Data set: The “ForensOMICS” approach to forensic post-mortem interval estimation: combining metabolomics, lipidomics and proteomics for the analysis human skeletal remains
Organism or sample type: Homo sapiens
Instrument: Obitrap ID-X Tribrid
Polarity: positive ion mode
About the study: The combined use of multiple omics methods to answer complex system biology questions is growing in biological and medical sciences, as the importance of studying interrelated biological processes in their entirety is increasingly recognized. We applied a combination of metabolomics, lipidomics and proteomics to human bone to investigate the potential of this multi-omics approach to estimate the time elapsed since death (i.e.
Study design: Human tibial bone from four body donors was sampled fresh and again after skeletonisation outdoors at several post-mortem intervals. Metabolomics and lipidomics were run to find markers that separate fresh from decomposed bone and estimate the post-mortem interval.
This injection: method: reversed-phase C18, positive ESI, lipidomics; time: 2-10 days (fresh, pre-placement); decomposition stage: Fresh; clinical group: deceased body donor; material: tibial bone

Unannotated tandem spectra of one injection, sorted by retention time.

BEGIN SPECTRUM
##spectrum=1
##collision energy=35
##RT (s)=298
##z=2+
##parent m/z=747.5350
Product m/z,Int.
1301.9396,11
1257.9153,8
1256.9093,11
915.9062,8
872.5473,10
828.5100,8
739.5255,9
385.3685,14
353.2169,10
341.3417,14
309.1910,9
265.1642,15
238.8586,8
221.1388,25
199.1253,19
177.1122,58
175.0967,13
173.4654,21
173.4560,50
155.0995,8
133.0860,100
131.0702,10
END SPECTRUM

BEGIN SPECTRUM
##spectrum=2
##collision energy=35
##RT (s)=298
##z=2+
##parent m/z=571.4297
Product m/z,Int.
1035.6654,6
915.8737,7
740.4647,9
707.9373,6
679.4160,8
652.4136,10
635.3840,12
591.3622,6
554.4355,23
372.2320,8
371.2287,11
341.3423,14
283.1756,9
235.6019,6
221.1387,29
199.1252,14
177.1123,37
173.4661,15
173.4568,66
134.0895,8
133.0859,100
117.0910,9
END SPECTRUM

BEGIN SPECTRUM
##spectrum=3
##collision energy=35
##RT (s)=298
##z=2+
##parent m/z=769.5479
Product m/z,Int.
1151.0155,10
769.5508,36
702.3632,10
567.1575,9
545.3956,10
400.0877,8
385.3694,11
353.2207,11
341.3431,16
265.1644,13
256.9087,9
245.5319,9
243.1518,12
221.1388,21
199.1267,8
180.8945,8
177.1123,60
173.4603,100
166.2148,7
161.3115,8
151.3139,8
133.0860,92
END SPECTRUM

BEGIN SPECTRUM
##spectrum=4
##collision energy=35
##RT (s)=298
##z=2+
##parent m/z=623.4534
Product m/z,Int.
1099.0465,8
872.5326,10
828.5164,9
784.4984,10
723.4369,8
696.4352,8
357.3371,8
353.2187,12
313.3099,14
309.1909,10
283.1753,13
243.1520,10
221.1384,28
199.1255,13
177.1123,47
173.4579,41
147.3721,8
147.3628,15
147.3522,17
147.3433,8
133.0860,100
117.0910,15
END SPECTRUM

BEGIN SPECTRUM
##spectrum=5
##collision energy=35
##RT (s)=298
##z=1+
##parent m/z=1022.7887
Product m/z,Int.
397.0605,95
392.9633,99
374.3102,84
364.0230,95
195.8459,100
158.8350,80
147.1167,75
109.1012,74
106.0524,53
104.0438,55
END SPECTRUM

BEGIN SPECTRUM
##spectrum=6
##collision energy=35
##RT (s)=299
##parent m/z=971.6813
Product m/z,Int.
971.6786,100
969.6547,7
953.6813,8
883.5837,7
768.2894,7
704.9367,6
629.4716,5
556.7028,6
332.8124,6
313.0893,6
298.9751,7
195.9147,5
175.8812,5
143.0863,4
134.1600,4
125.1694,4
109.1009,4
107.0852,3
END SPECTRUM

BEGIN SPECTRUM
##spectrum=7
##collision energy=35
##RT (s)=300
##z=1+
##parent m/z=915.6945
Product m/z,Int.
915.6861,100
577.8855,6
556.4564,6
554.2659,6
343.1294,5
249.2109,5
213.1683,6
180.8378,4
142.0764,4
113.0673,4
108.0188,3
95.0952,3
END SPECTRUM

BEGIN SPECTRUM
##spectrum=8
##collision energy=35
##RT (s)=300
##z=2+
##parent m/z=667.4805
Product m/z,Int.
1096.7852,8
1052.7722,8
1008.7357,9
916.5719,8
872.5403,9
659.4677,8
632.4961,16
357.3372,14
353.2182,11
339.2903,10
313.3101,13
309.1911,10
283.1760,11
265.1645,9
221.1387,25
199.1255,19
177.1122,44
175.0966,8
173.4619,34
155.0992,7
133.0859,100
131.0703,13
END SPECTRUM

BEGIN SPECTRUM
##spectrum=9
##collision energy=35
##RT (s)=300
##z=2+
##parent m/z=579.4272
Product m/z,Int.
964.7144,11
740.4652,12
696.4417,10
679.4119,7
652.4109,9
635.3860,8
570.9130,6
357.3369,7
313.3100,8
283.1749,8
265.1649,10
243.1521,6
221.1384,20
199.1253,13
177.1121,50
175.0967,7
173.4601,31
147.3746,7
147.3643,8
147.3549,12
133.0859,100
117.0909,9
END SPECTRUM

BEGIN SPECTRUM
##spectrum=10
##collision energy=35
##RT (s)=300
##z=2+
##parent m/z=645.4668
Product m/z,Int.
1097.7966,12
895.1727,9
873.5440,11
840.4255,8
637.4525,10
593.5131,28
551.7324,9
353.2164,9
314.3152,9
313.3106,10
313.2737,19
309.1931,8
265.1656,12
222.1405,8
221.1384,23
177.1122,61
173.4651,27
173.4556,50
161.1176,8
134.0894,16
133.0860,100
117.0908,10
END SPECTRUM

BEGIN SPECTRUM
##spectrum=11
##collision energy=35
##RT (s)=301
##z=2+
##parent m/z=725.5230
Product m/z,Int.
1257.9056,8
1213.8743,8
1212.8677,9
1125.8326,7
1124.8191,8
1048.6465,8
960.5945,13
828.5155,7
725.5203,15
397.2444,9
385.3690,11
353.2177,8
341.3425,15
309.1907,11
283.1753,9
265.1655,7
243.1523,7
221.1385,38
199.1253,16
177.1122,47
173.4613,37
133.0859,100
END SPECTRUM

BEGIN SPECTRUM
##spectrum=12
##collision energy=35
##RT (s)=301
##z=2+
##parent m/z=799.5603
Product m/z,Int.
1476.7015,9
1229.8792,13
1180.7223,11
960.5986,9
791.5461,15
791.0437,10
781.5622,17
714.0020,9
711.4823,23
509.3499,12
468.3783,12
313.3105,13
313.2745,12
309.1903,10
265.1648,10
221.1384,18
199.1258,16
184.0734,49
177.1124,45
173.4630,77
173.4534,29
133.0860,100
END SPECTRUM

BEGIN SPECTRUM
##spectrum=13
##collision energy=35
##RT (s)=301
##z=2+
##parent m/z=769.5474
Product m/z,Int.
1469.8599,9
1049.6448,9
915.2314,8
769.5470,9
594.7698,9
432.0517,9
366.6993,8
348.6401,8
341.3422,13
199.1260,12
181.3026,6
177.1123,31
173.4625,100
173.4530,25
159.1177,7
141.0552,6
135.5124,5
134.0894,8
133.0860,55
END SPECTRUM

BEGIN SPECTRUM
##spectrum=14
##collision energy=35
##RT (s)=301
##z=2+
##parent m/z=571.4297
Product m/z,Int.
1097.5453,13
1077.4071,12
819.9589,12
276.9740,14
247.3734,12
245.1381,10
221.6402,17
184.7782,10
183.7369,10
177.1121,25
173.4635,100
173.4539,47
166.3945,13
157.8264,8
138.2600,9
133.0859,40
129.4651,8
118.4663,8
109.8224,7
109.7733,7
108.3323,6
END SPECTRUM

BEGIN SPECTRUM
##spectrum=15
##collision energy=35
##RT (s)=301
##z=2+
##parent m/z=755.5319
Product m/z,Int.
653.0905,8
465.3220,8
456.6589,7
441.4334,7
427.3085,8
421.9960,7
381.4910,6
313.3111,9
221.1388,8
199.2928,6
189.2856,7
177.1122,18
174.6923,7
173.4592,100
161.7379,5
145.1234,5
133.0859,51
END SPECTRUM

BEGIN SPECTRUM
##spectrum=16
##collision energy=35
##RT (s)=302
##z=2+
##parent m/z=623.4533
Product m/z,Int.
1197.4125,22
908.4094,22
871.3661,21
849.1899,23
723.0507,19
675.6749,23
589.4815,51
315.3579,17
311.2587,21
283.9177,18
199.1249,30
177.1124,35
173.4652,42
173.4557,86
147.3835,19
147.3738,23
147.3643,30
147.3542,52
147.3438,28
147.3352,21
140.5322,20
133.0860,100
END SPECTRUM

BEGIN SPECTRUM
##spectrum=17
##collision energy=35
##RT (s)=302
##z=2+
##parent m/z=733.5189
Product m/z,Int.
1400.6565,7
1276.6527,7
1228.9792,8
542.0864,5
502.2077,6
377.1945,7
357.3374,6
353.2175,6
323.8695,5
313.3114,7
284.5482,5
251.6255,5
230.0548,5
221.6408,8
221.1384,13
199.1252,7
177.1123,40
173.4603,100
141.0801,5
134.0891,5
133.0860,63
131.0703,11
END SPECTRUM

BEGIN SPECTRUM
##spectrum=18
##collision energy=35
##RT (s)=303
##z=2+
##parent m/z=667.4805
Product m/z,Int.
1140.8208,10
1096.7968,11
872.5460,8
855.5114,8
811.4922,10
784.4899,9
658.9673,9
632.4958,11
397.2436,8
357.3370,11
353.2187,8
313.3106,17
309.1900,8
265.1646,9
243.1521,9
221.1386,37
199.1254,24
177.1123,49
173.4641,25
173.4544,20
133.0859,100
131.0703,8
END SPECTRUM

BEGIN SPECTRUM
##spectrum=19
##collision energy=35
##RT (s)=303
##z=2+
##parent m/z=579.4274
Product m/z,Int.
921.6932,9
920.6865,10
828.5192,8
768.4720,7
740.4647,13
679.4103,10
635.3861,8
357.3370,11
353.2172,9
313.3110,9
265.1652,12
243.1522,8
221.1386,39
199.1254,12
177.1123,58
173.4629,29
173.4537,8
147.3728,7
147.3624,8
147.3530,15
133.0860,100
117.0911,11
END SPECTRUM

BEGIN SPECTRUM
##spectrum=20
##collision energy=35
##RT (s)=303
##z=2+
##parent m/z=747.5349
Product m/z,Int.
1263.0054,10
1130.5983,8
1048.6399,9
730.5445,12
613.2249,7
385.3695,9
353.2186,8
342.3456,9
341.3436,9
267.1816,8
241.2261,6
221.1388,16
199.1264,12
178.1161,7
177.1123,56
173.4623,76
173.4528,16
156.7066,5
155.0989,8
134.0892,8
133.0860,100
129.9998,5
END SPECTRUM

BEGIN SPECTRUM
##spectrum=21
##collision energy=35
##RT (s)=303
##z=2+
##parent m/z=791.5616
Product m/z,Int.
1476.7317,9
1237.9725,8
923.9037,8
788.3968,8
783.5504,9
661.7701,8
625.1045,8
385.3695,9
353.2173,11
341.3412,7
326.1252,7
324.4283,8
300.2151,7
289.5170,8
221.1388,16
202.2959,7
199.1255,7
177.1123,38
175.0969,12
173.4612,100
168.2083,7
133.0860,73
END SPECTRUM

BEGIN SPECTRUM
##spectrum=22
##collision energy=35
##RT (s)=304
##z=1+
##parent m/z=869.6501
Product m/z,Int.
851.5999,100
771.1481,88
692.8154,79
592.4974,74
437.4073,69
313.2742,81
284.7264,67
277.2163,87
259.0316,63
192.8273,56
165.7993,52
155.9604,49
142.8144,45
129.8690,52
125.0488,42
115.9642,46
109.1014,74
99.0074,39
97.1014,56
95.0855,74
95.0499,45
91.9071,35
END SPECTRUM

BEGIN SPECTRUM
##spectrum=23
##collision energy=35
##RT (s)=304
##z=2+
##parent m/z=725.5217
Product m/z,Int.
1212.8708,8
1127.7441,9
1036.7782,11
984.4296,10
959.4696,9
862.4912,9
797.1203,9
775.8815,9
743.5597,9
626.1917,10
529.5047,8
497.1624,8
341.3427,9
323.1012,8
286.2247,8
276.4352,8
221.1384,24
177.1123,43
175.0969,9
173.4600,100
133.0860,85
131.0704,10
END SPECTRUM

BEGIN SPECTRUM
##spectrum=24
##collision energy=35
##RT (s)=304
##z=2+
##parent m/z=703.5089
Product m/z,Int.
1213.8754,9
1168.8635,9
1127.7190,8
694.9952,7
686.5162,12
593.8109,8
519.6302,7
385.3695,8
341.3434,10
221.1390,29
199.1254,10
177.1124,52
173.4655,14
173.4565,36
147.3840,8
147.3755,9
147.3648,16
147.3549,19
147.3450,8
147.3355,8
133.0860,100
131.0703,9
END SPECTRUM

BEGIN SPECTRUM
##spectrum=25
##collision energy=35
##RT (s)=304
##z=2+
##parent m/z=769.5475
Product m/z,Int.
1370.2288,12
1301.9330,12
1110.1393,13
1080.7946,12
1048.6475,17
1004.6340,13
915.7084,14
769.5487,38
575.5065,12
471.4894,11
397.2457,12
385.3694,12
341.3432,16
309.1910,11
283.1758,12
265.1647,19
221.1385,26
199.1259,12
177.1122,48
173.4636,76
173.4540,44
133.0859,100
END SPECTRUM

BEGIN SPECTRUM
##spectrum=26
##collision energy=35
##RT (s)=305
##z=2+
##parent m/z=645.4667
Product m/z,Int.
1135.8625,12
1096.7853,13
1009.7410,14
654.8353,10
623.6486,11
606.6606,12
551.5358,11
460.2848,14
459.2823,12
382.4212,11
357.3358,20
283.1747,13
265.1643,17
229.6523,9
221.1384,18
191.5818,10
177.1123,42
173.4651,44
173.4555,65
161.1175,9
133.0859,100
117.0912,17
END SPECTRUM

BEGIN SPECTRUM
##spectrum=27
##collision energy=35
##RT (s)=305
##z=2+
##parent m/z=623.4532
Product m/z,Int.
1115.2673,12
957.0429,11
874.7114,12
406.3908,10
358.6872,10
327.3324,9
299.0390,12
276.4959,9
236.1424,9
227.8967,9
223.6922,9
221.1386,13
211.4651,10
177.1123,37
173.4602,100
133.0859,58
122.0025,7
117.0911,12
END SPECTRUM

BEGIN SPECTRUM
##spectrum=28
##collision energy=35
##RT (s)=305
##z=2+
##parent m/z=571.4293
Product m/z,Int.
949.7117,7
840.7369,9
554.4369,10
542.4469,8
528.7260,7
450.9799,7
428.2633,9
394.8270,7
375.5463,8
371.2268,7
295.4199,7
286.4027,6
284.7343,7
284.7184,7
231.2164,7
221.1387,17
203.7664,6
199.1251,9
177.1122,30
173.4601,100
155.0991,7
133.0860,49
END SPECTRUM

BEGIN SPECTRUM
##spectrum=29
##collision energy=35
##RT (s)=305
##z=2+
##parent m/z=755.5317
Product m/z,Int.
1273.8972,24
1043.9458,16
755.5396,24
396.0222,13
373.0102,14
271.2290,12
231.8161,13
221.1385,47
177.1126,41
173.4643,42
173.4550,48
165.6574,10
164.0504,12
147.3811,13
147.3713,18
147.3602,24
147.3515,32
147.3415,15
142.8171,10
139.9786,9
139.1872,11
133.0860,100
END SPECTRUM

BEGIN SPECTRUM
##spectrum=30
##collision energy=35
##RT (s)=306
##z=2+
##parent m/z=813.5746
Product m/z,Int.
1609.6680,14
1508.7017,14
1092.4084,13
846.6013,14
813.5856,100
468.3767,13
411.8395,13
403.9095,12
384.3781,16
369.5421,12
341.3416,19
293.7100,13
283.1755,15
243.1526,18
227.1286,15
221.1386,38
199.1253,12
177.1124,49
173.4628,95
173.4536,27
160.6543,11
145.2546,11
END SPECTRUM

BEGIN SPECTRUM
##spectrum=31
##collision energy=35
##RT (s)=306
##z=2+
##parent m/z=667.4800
Product m/z,Int.
1141.8291,9
1127.7825,9
1097.7932,9
1004.6084,10
898.5123,8
872.5374,12
829.5152,10
765.2937,8
667.4807,9
659.4689,12
402.1661,9
393.0922,8
353.2173,10
336.1472,7
317.7912,8
313.3106,18
244.4352,9
221.1389,27
199.1254,11
177.1122,55
173.4588,93
133.0860,100
END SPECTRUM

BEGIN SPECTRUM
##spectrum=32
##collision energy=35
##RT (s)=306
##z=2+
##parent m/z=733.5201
Product m/z,Int.
1446.8406,7
1075.6438,7
1052.7695,12
899.5386,8
725.5067,12
707.0685,7
670.3430,8
612.8797,14
487.4608,8
397.2457,7
313.3107,13
309.1932,7
265.1656,11
221.1385,25
199.6277,7
199.1252,9
177.1123,51
175.0966,7
173.4644,37
173.4548,38
133.0860,100
131.0704,14
END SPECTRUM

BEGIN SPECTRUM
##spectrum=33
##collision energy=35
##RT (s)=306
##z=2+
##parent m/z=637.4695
Product m/z,Int.
1064.5774,13
1037.7733,16
829.5170,14
761.5682,13
647.8563,11
485.2076,10
424.9612,10
344.8016,11
334.1191,10
252.5536,10
233.6924,11
233.1800,11
221.1388,30
215.3386,10
203.3129,9
200.8596,12
177.1124,51
173.4625,100
173.4535,26
133.0860,97
131.0704,10
117.0912,15
END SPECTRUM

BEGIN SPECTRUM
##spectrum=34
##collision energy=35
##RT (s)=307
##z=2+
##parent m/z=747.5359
Product m/z,Int.
1213.8790,6
1168.8522,7
1081.8035,7
1080.8038,6
960.5964,7
855.5197,6
784.4959,7
747.5414,22
739.5215,13
739.0228,6
730.5421,10
385.3698,7
341.3428,13
221.1386,29
199.1255,14
177.1123,44
175.0965,7
173.4649,15
173.4555,29
134.0894,9
133.0860,100
131.0702,8
END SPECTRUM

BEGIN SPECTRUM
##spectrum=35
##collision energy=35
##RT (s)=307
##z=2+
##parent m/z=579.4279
Product m/z,Int.
920.6887,7
876.6561,8
784.4926,9
767.4651,6
723.4371,10
696.4365,8
679.4108,8
591.3600,8
357.3374,8
353.2176,10
313.3109,14
309.1911,8
283.1748,11
265.1651,6
243.1516,11
221.1386,38
199.1254,14
177.1123,60
173.4592,61
133.0860,100
131.0703,7
117.0910,11
END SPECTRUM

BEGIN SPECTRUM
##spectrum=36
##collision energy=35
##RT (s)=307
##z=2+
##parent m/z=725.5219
Product m/z,Int.
1359.9674,11
960.5945,12
943.5756,13
872.5408,11
811.6066,12
780.6850,11
749.5620,12
725.5234,12
717.0081,11
675.0961,11
647.8246,14
388.9957,10
341.3414,16
302.7318,12
265.1654,13
229.6514,14
221.1385,28
199.1252,17
177.1122,55
173.4648,73
173.4552,96
133.0860,100
END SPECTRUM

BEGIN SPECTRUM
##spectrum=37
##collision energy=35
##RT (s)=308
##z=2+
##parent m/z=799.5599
Product m/z,Int.
1254.5269,7
1185.8461,7
1184.8427,7
1025.8079,7
822.4973,7
799.5708,99
781.5590,12
712.4839,11
711.4814,27
507.3669,10
468.3766,11
401.5506,7
353.2198,8
313.3111,7
309.1905,8
229.6518,7
221.1389,12
199.1254,11
184.0736,12
177.1124,24
173.4586,100
133.0859,53
END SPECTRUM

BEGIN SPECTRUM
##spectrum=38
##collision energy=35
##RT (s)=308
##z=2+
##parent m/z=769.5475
Product m/z,Int.
1093.6672,7
1004.6183,7
769.5538,29
761.0346,14
736.9921,7
564.4742,8
440.3478,11
385.3695,11
353.2169,8
341.3424,17
309.1903,10
265.1649,11
229.6519,12
221.1388,34
207.6391,10
199.1258,9
177.1123,45
175.0967,7
173.4607,87
134.0894,7
133.0860,100
131.0703,8
END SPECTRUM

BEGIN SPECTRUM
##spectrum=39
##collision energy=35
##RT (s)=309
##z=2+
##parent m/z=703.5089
Product m/z,Int.
1211.1064,8
873.5394,10
659.7902,8
626.6772,8
419.5396,8
346.4983,8
282.3789,10
282.2707,8
251.1877,8
249.0098,8
221.1385,8
212.9409,8
200.2688,7
199.1258,13
177.1123,27
177.1042,7
173.4596,100
168.2407,6
165.7544,7
150.7245,7
134.0894,8
133.0859,66
END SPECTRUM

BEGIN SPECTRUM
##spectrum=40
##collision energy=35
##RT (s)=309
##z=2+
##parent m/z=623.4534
Product m/z,Int.
1052.7654,10
1005.5607,9
920.6932,11
784.4974,9
589.4852,18
545.1945,8
469.9767,9
357.3378,14
313.3104,13
311.2553,7
309.1916,14
265.1629,12
243.1517,11
221.1384,29
199.1254,13
177.1124,54
173.4633,84
173.4537,37
155.0992,7
133.0860,100
124.0808,8
117.0910,15
END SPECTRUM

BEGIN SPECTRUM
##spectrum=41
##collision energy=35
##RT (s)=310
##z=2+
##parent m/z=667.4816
Product m/z,Int.
1097.7910,11
1053.7703,6
1052.7664,9
784.4878,8
659.4689,15
658.9713,9
397.2456,8
357.3370,6
353.2190,11
313.3103,19
309.1909,10
283.1756,8
269.2848,6
265.1654,10
243.1528,9
221.1389,27
207.6381,7
199.1251,10
177.1123,57
173.4646,31
173.4549,38
133.0860,100
END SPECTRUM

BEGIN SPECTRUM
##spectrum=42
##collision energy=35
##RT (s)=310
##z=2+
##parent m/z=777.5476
Product m/z,Int.
1229.8778,6
1184.8450,7
769.5355,7
592.3653,7
521.3701,7
357.3388,9
313.3105,7
309.1920,9
283.1763,8
265.1648,7
251.6662,7
221.1387,27
199.1255,8
185.0771,15
184.0736,99
177.1124,42
173.4622,42
173.4531,8
170.1179,12
134.0895,8
133.0860,100
131.0703,9
END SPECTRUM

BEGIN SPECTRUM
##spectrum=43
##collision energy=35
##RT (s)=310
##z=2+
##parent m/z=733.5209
Product m/z,Int.
1273.8944,7
1185.8420,8
1097.7922,7
1049.6516,8
725.5059,13
357.3369,12
327.2014,9
313.3095,14
309.1918,8
283.1761,8
265.1647,7
243.1521,9
221.1386,25
199.1253,12
177.1124,40
175.0966,7
173.4579,32
147.3670,9
147.3565,15
147.3464,7
134.0893,16
133.0860,100
END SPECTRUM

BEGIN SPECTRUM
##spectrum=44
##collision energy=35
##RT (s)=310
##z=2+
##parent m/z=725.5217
Product m/z,Int.
1168.8588,15
1048.6495,9
1004.6202,10
960.5922,14
747.8390,11
725.5226,18
717.0087,19
606.4208,8
596.7778,10
551.3011,8
501.5781,8
341.3406,17
280.6990,8
260.3183,7
251.6643,8
235.9929,7
221.1387,19
199.1251,8
186.9124,8
177.1124,30
173.4583,100
133.0860,72
END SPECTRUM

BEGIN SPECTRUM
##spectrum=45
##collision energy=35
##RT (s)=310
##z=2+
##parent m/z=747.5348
Product m/z,Int.
1356.1746,10
1110.4562,9
1075.6497,9
884.5412,9
579.4269,8
556.3536,8
449.7432,6
411.2723,7
385.0103,8
341.3440,9
334.9601,6
309.6153,9
299.8889,7
281.8911,8
238.2462,8
201.2093,7
186.6948,6
177.1124,30
173.4583,100
169.2641,8
134.8982,6
133.0860,52
END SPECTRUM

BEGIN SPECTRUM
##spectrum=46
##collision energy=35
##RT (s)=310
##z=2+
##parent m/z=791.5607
Product m/z,Int.
1556.9656,10
1376.4856,11
1347.6970,9
1069.9502,10
643.2520,10
578.0146,9
477.4199,9
426.4319,8
415.1272,10
330.1410,8
329.5335,9
252.1724,8
221.1386,9
177.1123,21
173.4605,100
169.3462,6
160.3615,8
144.8134,7
133.0860,53
END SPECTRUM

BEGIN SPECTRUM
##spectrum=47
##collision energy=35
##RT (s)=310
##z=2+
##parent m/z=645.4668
Product m/z,Int.
727.5180,8
589.9634,10
409.9221,9
399.9036,8
313.3103,11
298.8680,10
245.8911,10
239.9995,9
221.1385,13
208.4088,8
195.3100,8
177.1122,21
173.4587,100
152.5122,8
148.2030,6
133.0860,56
132.9483,6
125.5798,5
117.2895,6
END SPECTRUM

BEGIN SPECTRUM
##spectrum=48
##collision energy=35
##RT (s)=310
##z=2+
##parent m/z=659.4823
Product m/z,Int.
646.4949,21
639.1614,21
589.2779,18
445.5204,21
339.6615,20
322.2770,20
284.4377,17
245.9583,17
243.0243,15
178.2910,17
177.1124,37
173.4650,45
173.4557,83
147.3797,20
147.3692,22
147.3592,63
147.3491,26
147.3400,30
147.3201,16
139.2408,15
134.0893,21
133.0860,100
END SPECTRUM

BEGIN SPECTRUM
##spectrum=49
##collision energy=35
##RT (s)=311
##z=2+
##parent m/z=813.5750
Product m/z,Int.
813.5850,20
495.8574,7
476.4115,8
476.3730,7
383.4031,8
381.2740,8
295.7386,7
278.8046,7
211.6766,7
180.5053,5
173.4592,100
151.9038,5
134.9989,5
END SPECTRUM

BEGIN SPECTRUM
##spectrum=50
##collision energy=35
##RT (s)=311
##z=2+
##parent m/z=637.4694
Product m/z,Int.
1182.6635,12
423.8769,9
402.5191,11
372.9827,11
334.7841,13
323.3004,10
255.5594,9
199.1254,13
194.6138,9
177.1121,26
174.1471,8
173.4631,100
173.4534,41
161.1174,8
155.0351,7
153.3501,8
133.0860,46
124.3326,6
119.1676,6
117.0907,8
115.9047,7
END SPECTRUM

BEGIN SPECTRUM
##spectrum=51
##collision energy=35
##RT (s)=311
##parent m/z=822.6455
Product m/z,Int.
688.2776,45
514.0206,47
505.3553,67
493.3898,73
465.3595,56
400.7894,38
286.9917,37
277.2155,88
268.9050,43
211.1005,36
177.1131,50
172.9822,34
147.8634,36
133.0857,50
121.1017,39
109.1009,27
107.0856,36
95.0856,38
89.0597,100
END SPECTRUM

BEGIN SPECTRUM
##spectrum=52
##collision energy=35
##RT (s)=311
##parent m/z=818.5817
Product m/z,Int.
702.4603,51
673.7037,56
624.1804,46
613.4837,62
507.3686,76
335.3217,43
277.2169,63
268.9265,44
261.1432,38
227.1274,59
184.0738,100
179.1427,53
177.1123,48
161.1330,50
149.1321,33
133.0860,82
118.8812,34
109.1012,37
109.0863,27
107.0855,52
95.0856,28
89.0598,83
END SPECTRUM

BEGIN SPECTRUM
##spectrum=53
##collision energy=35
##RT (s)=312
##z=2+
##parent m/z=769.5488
Product m/z,Int.
1301.9296,7
1257.9073,7
1168.8485,6
769.5496,23
761.5371,9
397.2446,6
385.3686,12
353.2177,8
341.3425,17
309.1918,6
283.1754,7
265.1646,7
243.1520,8
229.6520,9
221.1385,26
199.1259,11
177.1123,49
175.0967,7
173.4631,32
173.4538,10
155.0996,7
133.0860,100
END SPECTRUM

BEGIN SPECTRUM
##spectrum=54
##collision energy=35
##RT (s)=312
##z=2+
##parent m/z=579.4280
Product m/z,Int.
965.7210,7
921.6912,7
920.6891,7
877.6619,7
828.5178,8
811.4962,7
784.4940,7
767.4597,8
740.4680,8
679.4108,8
358.3419,7
357.3371,7
313.3101,14
265.1646,12
243.1524,13
221.1386,23
199.1258,11
177.1124,59
173.4666,12
173.4577,56
133.0860,100
117.0911,19
END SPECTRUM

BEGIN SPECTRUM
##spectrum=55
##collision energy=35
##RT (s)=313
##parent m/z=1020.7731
Product m/z,Int.
1020.7773,100
811.6949,7
757.0594,7
699.6404,6
690.5366,8
631.4988,9
410.4395,6
339.2901,6
277.2170,9
254.7456,6
145.1014,6
121.1011,5
117.0702,5
109.0071,4
107.0854,8
101.9745,4
99.0805,3
END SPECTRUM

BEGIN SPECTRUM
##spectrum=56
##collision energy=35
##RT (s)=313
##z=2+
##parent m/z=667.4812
Product m/z,Int.
1097.7976,7
1053.7766,9
1009.7472,9
855.5162,7
667.4791,8
659.4699,6
658.9648,7
357.3379,11
353.2170,9
313.3110,19
309.1913,8
269.2844,8
265.1652,9
243.1516,7
221.1385,25
199.1254,12
177.1123,58
173.4652,23
173.4557,49
134.0894,9
133.0859,100
131.0701,8
END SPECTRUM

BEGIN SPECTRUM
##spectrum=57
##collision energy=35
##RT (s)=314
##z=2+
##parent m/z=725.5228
Product m/z,Int.
1212.8774,6
1169.8572,6
1168.8600,8
1124.8130,7
960.5944,9
916.5634,7
828.5182,7
725.5223,14
717.5085,12
717.0096,8
385.3692,9
353.2174,11
341.3422,11
309.1913,8
283.1757,7
243.1516,7
221.1387,25
199.1255,16
177.1123,47
173.4609,49
133.0860,100
131.0705,7
END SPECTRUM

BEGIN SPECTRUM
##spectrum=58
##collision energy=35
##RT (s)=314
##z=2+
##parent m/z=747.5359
Product m/z,Int.
1256.9031,6
1213.8899,7
1169.8525,6
1048.6464,6
916.5751,9
739.0238,10
730.5398,9
385.3693,10
341.3430,14
309.1914,7
243.1518,7
229.6520,7
221.1387,25
219.1231,5
199.1254,12
177.1124,41
173.4597,28
161.1169,5
147.3736,6
147.3637,7
147.3531,12
133.0860,100
END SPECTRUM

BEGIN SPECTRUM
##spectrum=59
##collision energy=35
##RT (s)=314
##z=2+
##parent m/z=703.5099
Product m/z,Int.
1169.8553,8
1124.8259,10
1036.7758,10
917.5778,7
916.5676,10
784.4904,9
740.4655,7
695.4980,12
686.5133,7
385.3692,8
341.3430,8
327.2022,7
309.1912,10
256.8068,7
221.1386,22
199.1257,10
178.1153,8
177.1122,43
173.4658,17
173.4563,53
133.0859,100
131.0701,7
END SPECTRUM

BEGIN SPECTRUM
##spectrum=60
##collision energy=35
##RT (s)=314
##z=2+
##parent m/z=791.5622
Product m/z,Int.
1389.9832,8
1124.8276,8
1092.6669,9
1048.6521,8
1004.6266,10
916.5792,8
783.5560,11
783.0455,12
774.5668,10
757.5683,10
397.2453,10
353.2175,9
341.3418,17
327.2014,8
277.2172,8
243.1511,8
221.1386,24
199.1259,8
177.1123,59
173.4628,56
173.4533,17
133.0860,100
END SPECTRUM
